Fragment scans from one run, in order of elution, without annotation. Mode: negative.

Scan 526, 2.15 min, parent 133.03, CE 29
132.85:100 114.93:1

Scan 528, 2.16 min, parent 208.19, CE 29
190.04:7 188.99:3 164.99:9 163.94:100 162.99:3 146.93:2 146.03:8 144.98:4 120.89:10 119.91:21 118.88:4

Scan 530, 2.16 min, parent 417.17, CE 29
208.13:100

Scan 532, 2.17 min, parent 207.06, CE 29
189.89:6 189.00:4 164.04:100 163.26:17 145.95:8 144.95:5 121.05:9 119.90:22 118.96:7

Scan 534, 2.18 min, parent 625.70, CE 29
608.26:17 606.45:13 589.09:7 582.44:5 563.64:3 550.45:3 534.33:11 521.25:4 461.93:9 459.27:4 446.28:10 443.01:5 434.35:11 417.11:29 416.16:63 415.45:100 414.12:30 306.87:3 305.95:19 255.39:5 208.07:11

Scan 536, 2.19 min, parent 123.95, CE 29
123.79:21 104.85:10 103.92:4 92.96:2 91.92:2 79.58:65 78.75:7 61.73:100 59.69:2

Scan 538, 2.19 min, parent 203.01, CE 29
185.92:10 172.91:3 159.93:9 158.84:100 141.85:11 115.79:30

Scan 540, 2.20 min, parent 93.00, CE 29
92.80:100 73.91:1 72.99:1 71.93:1

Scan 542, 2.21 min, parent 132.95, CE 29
132.92:100 114.79:2

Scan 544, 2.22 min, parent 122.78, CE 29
122.91:100 104.98:3 103.90:5 101.98:2 92.97:1 90.87:1 77.78:9 59.95:3 59.07:3

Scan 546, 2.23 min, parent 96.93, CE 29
96.69:100 52.74:2

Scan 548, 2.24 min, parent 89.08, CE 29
88.73:100 87.74:17

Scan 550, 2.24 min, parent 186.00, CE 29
186.36:13 167.96:65 166.85:100 166.04:51 154.95:14 148.93:16 147.99:47 146.86:37 146.04:15 141.00:42 140.23:11 135.98:10 124.86:50 123.79:43 122.84:29 117.02:12 115.89:16 115.21:11 92.80:17 91.84:14 90.90:11 88.97:12

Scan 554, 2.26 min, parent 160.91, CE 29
160.90:16 142.96:6 141.86:3 132.67:17 132.01:2 130.83:20 129.68:4 128.83:2 116.82:100 114.82:5 112.82:7 100.88:7 98.82:2 96.90:4 88.78:8 84.80:2 82.78:3 72.79:8 58.55:2

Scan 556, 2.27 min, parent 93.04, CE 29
92.80:100 72.89:1 61.91:1

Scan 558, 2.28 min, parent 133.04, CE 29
132.80:100 114.84:1 114.02:1 104.96:1 103.03:1 102.02:1 101.02:1 87.98:1 70.95:1

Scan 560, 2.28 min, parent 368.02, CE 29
350.22:72 250.74:8 249.90:2 192.99:4 178.98:100 160.84:5 142.77:2 118.75:3

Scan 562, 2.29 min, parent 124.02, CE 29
123.79:21 104.82:10 103.80:7 92.87:4 91.82:3 90.90:2 79.64:82 61.67:100

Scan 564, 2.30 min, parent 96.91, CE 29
96.80:100 52.73:3

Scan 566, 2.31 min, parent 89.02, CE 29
88.83:100 87.83:22

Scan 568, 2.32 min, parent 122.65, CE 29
122.79:100 107.90:1 104.85:5 103.86:4 93.89:4 77.77:8 62.00:1 59.77:5 58.79:3

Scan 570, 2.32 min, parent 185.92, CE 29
168.04:46 166.94:100 165.93:35 164.85:7 154.98:8 153.96:8 149.03:21 147.96:37 146.91:42 146.07:17 142.10:7 140.89:24 124.97:22 123.92:49 122.80:14 121.88:16 116.92:18 115.71:12 92.80:23 91.72:28 90.79:18 89.76:9

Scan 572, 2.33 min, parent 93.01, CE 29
92.80:100 61.92:1

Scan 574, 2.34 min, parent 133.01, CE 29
132.90:100 114.84:1

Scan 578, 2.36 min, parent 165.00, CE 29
165.01:29 150.01:5 148.93:41 147.89:8 146.86:100 136.84:70 135.76:22 134.86:6 132.86:23 131.84:7 120.98:31 118.85:9 109.80:10 102.80:15 101.84:29 100.94:13 92.77:13 87.01:6 74.85:18 73.72:23 60.88:9 59.74:6

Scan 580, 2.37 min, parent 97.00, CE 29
96.61:100 52.68:3

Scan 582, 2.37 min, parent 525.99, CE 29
508.17:3 466.05:12 408.14:100 406.13:5 390.26:3

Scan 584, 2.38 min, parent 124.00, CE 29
123.79:27 105.90:2 104.93:8 103.91:5 92.84:4 91.77:3 79.62:76 78.66:6 61.78:100

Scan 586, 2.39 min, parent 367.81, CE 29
350.07:100 179.06:7

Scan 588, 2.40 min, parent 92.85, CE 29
92.85:100 91.91:17

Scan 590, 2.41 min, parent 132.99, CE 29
132.97:100 114.96:1

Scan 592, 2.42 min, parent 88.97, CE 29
88.76:100 74.88:1

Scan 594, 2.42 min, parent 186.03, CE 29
168.04:54 166.89:100 165.90:42 154.97:12 149.04:14 147.95:43 147.01:51 145.93:11 141.85:7 140.87:24 135.73:7 134.97:10 124.99:44 123.83:29 122.90:14 121.83:17 116.77:10 115.66:13 92.71:21 91.85:27 90.70:13 89.72:11

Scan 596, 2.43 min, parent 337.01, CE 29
190.86:100 172.82:12 163.05:7

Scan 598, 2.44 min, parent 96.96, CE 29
96.68:100 52.69:3

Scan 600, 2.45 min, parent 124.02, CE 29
123.80:26 105.92:2 104.88:10 79.65:75 61.80:100 59.78:4

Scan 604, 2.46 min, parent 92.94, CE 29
92.70:100 91.70:15

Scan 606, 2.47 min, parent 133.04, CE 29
132.88:100 114.76:2

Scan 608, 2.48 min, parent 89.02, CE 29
88.79:100 74.88:1 70.89:1 58.91:1

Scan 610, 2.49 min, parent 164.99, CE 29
164.80:33 148.92:56 147.98:17 146.88:100 136.83:79 135.93:34 133.89:14 132.97:32 132.05:12 120.83:28 118.76:10 117.78:8 102.80:13 101.87:20 100.74:20 92.82:20 86.81:16 83.72:7 75.91:10 74.67:22 73.60:29 60.72:9

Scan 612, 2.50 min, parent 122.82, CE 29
122.86:100 104.95:4 103.97:2 101.90:1 90.78:2 79.91:3 77.81:8 59.82:4

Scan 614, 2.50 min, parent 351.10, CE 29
334.11:3 333.00:25 267.09:2 249.93:8 248.96:100 230.88:7 174.95:5 112.83:8

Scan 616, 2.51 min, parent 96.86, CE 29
96.74:100 52.78:3

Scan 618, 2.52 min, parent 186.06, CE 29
168.11:46 166.93:100 166.00:32 153.93:7 148.88:11 148.07:47 146.94:34 145.98:8 140.95:23 135.81:6 134.80:8 125.05:29 123.91:40 122.86:19 121.94:11 116.95:8 115.92:13 110.82:8 92.82:20 91.83:20 90.74:17 89.74:6

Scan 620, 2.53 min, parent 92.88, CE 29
92.88:100 91.81:14

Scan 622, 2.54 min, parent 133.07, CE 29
132.91:100 114.87:2

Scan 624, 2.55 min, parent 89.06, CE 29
88.71:100 76.96:1 75.93:1

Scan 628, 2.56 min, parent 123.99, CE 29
123.78:26 105.78:2 104.88:15 103.71:6 91.86:4 79.68:78 78.74:5 61.60:100 59.70:4

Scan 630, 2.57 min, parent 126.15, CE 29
126.02:100 125.09:13

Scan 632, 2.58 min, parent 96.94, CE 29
96.79:100 52.69:3

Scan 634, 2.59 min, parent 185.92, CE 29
167.97:37 166.95:100 165.84:37 155.87:5 154.98:12 148.87:10 147.97:34 146.97:37 145.84:12 141.84:6 140.78:21 135.90:5 134.81:6 124.90:18 123.86:24 122.81:11 121.86:13 116.85:8 115.80:19 92.93:14 91.79:15 90.84:13

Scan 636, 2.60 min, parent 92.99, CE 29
92.76:100 90.97:1

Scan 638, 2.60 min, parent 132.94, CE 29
132.86:100 114.92:2

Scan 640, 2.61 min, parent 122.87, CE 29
122.84:100 107.86:1 104.83:6 103.89:4 93.83:3 90.73:3 79.93:2 77.89:5 59.75:4 58.72:4

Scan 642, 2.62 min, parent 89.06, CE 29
88.79:100 87.92:28

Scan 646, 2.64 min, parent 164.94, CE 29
164.97:23 149.83:6 148.79:39 148.06:7 146.81:100 136.83:79 135.97:23 133.84:10 132.83:27 131.86:12 120.78:26 119.85:8 118.81:9 117.84:6 102.84:9 101.92:25 100.78:15 99.87:8 92.77:14 86.79:7 74.78:13 73.80:17

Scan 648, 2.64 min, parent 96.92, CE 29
96.72:100 66.88:1 52.72:3

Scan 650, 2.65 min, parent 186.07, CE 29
169.01:9 167.91:43 166.87:100 165.82:30 155.91:7 154.96:10 149.04:13 147.96:34 147.00:36 146.07:11 140.91:20 135.76:7 135.04:7 124.89:25 124.00:32 122.79:10 121.80:16 116.83:11 115.83:12 92.88:13 91.98:22 90.89:24

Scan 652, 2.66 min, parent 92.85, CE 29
92.81:100 72.95:1

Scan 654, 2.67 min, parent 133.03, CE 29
132.81:100 114.93:2 113.96:1 100.99:1 100.03:1 86.87:1

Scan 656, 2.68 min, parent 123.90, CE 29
123.93:40 105.92:3 104.82:14 103.89:5 92.95:2 91.75:3 79.60:91 61.79:100 59.82:2

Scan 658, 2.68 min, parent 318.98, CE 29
301.16:7 275.08:7 257.07:5 247.13:2 184.00:71 183.01:9 181.93:35 140.03:2 137.88:100

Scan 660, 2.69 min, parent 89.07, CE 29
88.76:100 87.77:23

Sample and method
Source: Nicotiana tabacum
Preparation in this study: Lyophilized leaf (6 mg) extracted in methanol with recovery standards on a MicroLab STAR system; split for LC and GC. LC-MS on Thermo LTQ in positive and negative ion modes.
This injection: method: LC-MS negative ion mode, Thermo LTQ; strain: White Burley; material: leaf
Dataset: M-CMV infected Nicotiana tabacum
